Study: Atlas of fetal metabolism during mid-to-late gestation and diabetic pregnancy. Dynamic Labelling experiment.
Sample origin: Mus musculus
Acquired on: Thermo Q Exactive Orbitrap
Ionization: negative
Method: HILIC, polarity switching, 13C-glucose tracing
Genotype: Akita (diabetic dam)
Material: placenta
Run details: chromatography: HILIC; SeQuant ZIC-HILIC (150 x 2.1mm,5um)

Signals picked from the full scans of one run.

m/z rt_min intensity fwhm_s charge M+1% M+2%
103.0385 24.82 8.7e3 55 - - -
122.0344 24.88 1.4e4 73 - - -
400.8934 24.88 1.2e4 34 - - -
720.7616 24.88 1.0e4 25 - - -
653.7896 24.88 8.8e3 28 - - -
234.1565 24.88 8.3e3 21 - - -
197.0804 24.88 7.5e3 28 - - -
188.9283 24.93 1.8e4 62 - - -
208.0964 24.93 1.3e4 142 - - -
210.1120 24.93 1.2e4 59 - - -
185.0440 24.93 1.0e4 107 - - -
187.1323 24.93 1.0e4 48 - - -
327.1787 24.93 8.2e3 87 - - -
264.1590 24.99 1.2e4 76 - - -
162.9527 25.05 1.2e4 28 - - -
173.0807 25.05 8.4e3 39 - - -
173.1167 25.10 1.0e4 207 - - -
587.7948 25.17 1.0e4 73 - - -
266.1499 25.17 8.3e3 38 - - -
735.8650 25.28 1.2e4 59 - - -
153.0904 25.28 1.1e4 121 - - -
801.8364 25.28 9.5e3 24 - - -
135.0798 25.28 9.2e3 59 - - -
219.1124 25.34 1.3e4 221 - - -
902.1988 25.34 1.2e4 42 - - -
228.9417 25.39 2.8e4 73 - - -
91.6373 25.39 1.3e4 139 - - -
840.6973 25.39 1.1e4 118 - - -
342.9107 25.39 9.9e3 76 - - -
142.9222 25.39 9.8e3 139 - - -
946.6604 25.39 9.6e3 21 - - -
293.8974 25.51 9.8e3 69 - - -
327.1618 25.57 7.6e3 28 - - -
88.0388 25.63 8.9e3 55 - - -
257.2381 25.63 8.7e3 42 - - -
852.7062 25.69 1.3e4 45 - - -
381.0249 25.69 1.2e4 169 - - -
193.0490 25.69 1.1e4 152 - - -
155.0890 25.69 1.1e4 203 - - -
720.7621 25.69 9.1e3 28 - - -
188.9280 25.74 2.3e4 20 - - -
334.8779 25.74 1.1e4 55 - - -
210.0791 25.74 1.1e4 27 - - -
498.8515 25.74 9.3e3 17 - - -
188.9464 25.80 2.1e4 100 - - -
767.7487 25.80 1.8e4 183 - - -
873.7071 25.80 1.3e4 31 - - -
125.0591 25.80 1.0e4 96 - - -
79.8632 25.80 1.0e4 90 - - -
116.0781 25.86 1.2e4 238 - - -
223.1326 25.86 1.1e4 55 - - -
295.4040 25.91 1.1e4 110 - - -
72.0076 25.91 9.8e3 24 - - -
355.8712 25.97 1.1e4 59 - - -
294.9197 26.03 1.3e4 31 - - -
653.7894 26.03 1.2e4 58 - - -
351.8883 26.03 1.2e4 44 - - -
661.4459 26.03 9.2e3 27 - - -
188.9286 26.08 2.3e4 27 - - -
450.8619 26.08 9.8e3 17 - - -
902.1993 26.14 1.5e4 31 - - -
966.0060 26.14 1.1e4 127 - - -
408.8821 26.14 9.5e3 34 - - -
898.7014 26.20 1.3e4 61 - - -
654.7871 26.20 1.2e4 99 - - -
759.7533 26.20 1.0e4 14 - - -
466.9656 26.20 9.9e3 44 - - -
693.7584 26.26 1.1e4 31 - - -
121.0391 26.26 9.3e3 21 - - -
833.2753 26.26 8.3e3 24 - - -
173.0441 26.31 1.1e4 79 - - -
310.9336 26.31 1.0e4 99 - - -
103.0385 26.31 9.9e3 72 - - -
133.0503 26.31 9.8e3 17 - - -
188.9458 26.37 2.2e4 88 - - -
264.1592 26.37 9.3e3 38 - - -
860.3765 26.43 1.2e4 21 - - -
548.8260 26.43 1.2e4 92 - - -
221.1167 26.43 1.1e4 28 - - -
185.0439 26.43 1.1e4 103 - - -
866.2612 26.43 1.0e4 21 - - -
259.1052 26.48 1.1e4 110 - - -
210.1120 26.48 1.1e4 62 - - -
96.9911 26.48 1.1e4 34 - - -
840.6965 26.54 1.3e4 65 - - -
461.1576 26.54 1.1e4 34 - - -
178.9324 26.54 1.0e4 112 - - -
82.0395 26.60 1.2e4 62 - - -
122.9723 26.60 1.0e4 79 - - -
147.9611 26.60 8.8e3 113 - - -
315.0534 26.60 8.8e3 41 - - -
668.7612 26.65 1.1e4 48 - - -
648.1151 26.65 1.0e4 38 - - -
101.9793 26.65 9.9e3 110 - - -
628.7681 26.65 9.6e3 38 - - -
82.9731 26.77 4.5e4 179 - - -
796.2354 26.77 1.6e4 164 - - -
205.0054 26.82 9.5e3 62 - - -
137.0227 26.88 1.1e4 51 - - -
334.8778 26.94 1.0e4 45 - - -
905.6862 26.94 9.0e3 17 - - -
767.7362 27.00 1.1e4 28 - - -
181.0854 27.00 8.8e3 27 - - -
188.9287 27.05 2.3e4 47 - - -
866.2608 27.11 9.4e3 31 - - -
228.9152 27.17 1.3e4 27 - - -
735.8649 27.17 1.2e4 68 - - -
234.1566 27.17 9.2e3 31 - - -
288.8862 27.23 2.7e4 71 - - -
220.9170 27.23 1.2e4 68 - - -
608.7864 27.23 1.1e4 58 - - -
564.7880 27.28 1.2e4 85 - - -
74.9603 27.28 1.1e4 57 - - -
264.1591 27.28 9.4e3 27 - - -
113.0227 27.28 8.2e3 31 - - -
394.8495 27.34 1.4e4 112 - - -
460.8212 27.34 1.2e4 37 - - -
83.9607 27.40 1.1e4 61 - - -
906.6835 27.40 1.1e4 27 - - -
215.0910 27.45 1.1e4 30 - - -
335.8817 27.45 1.0e4 37 - - -
137.0227 27.51 9.1e3 17 - - -
951.1820 27.51 8.2e3 34 - - -
694.7549 27.56 2.0e4 51 - - -
207.0486 27.56 8.7e3 27 - - -
259.1051 27.67 9.0e3 17 - - -
293.8973 27.73 8.9e3 34 - - -
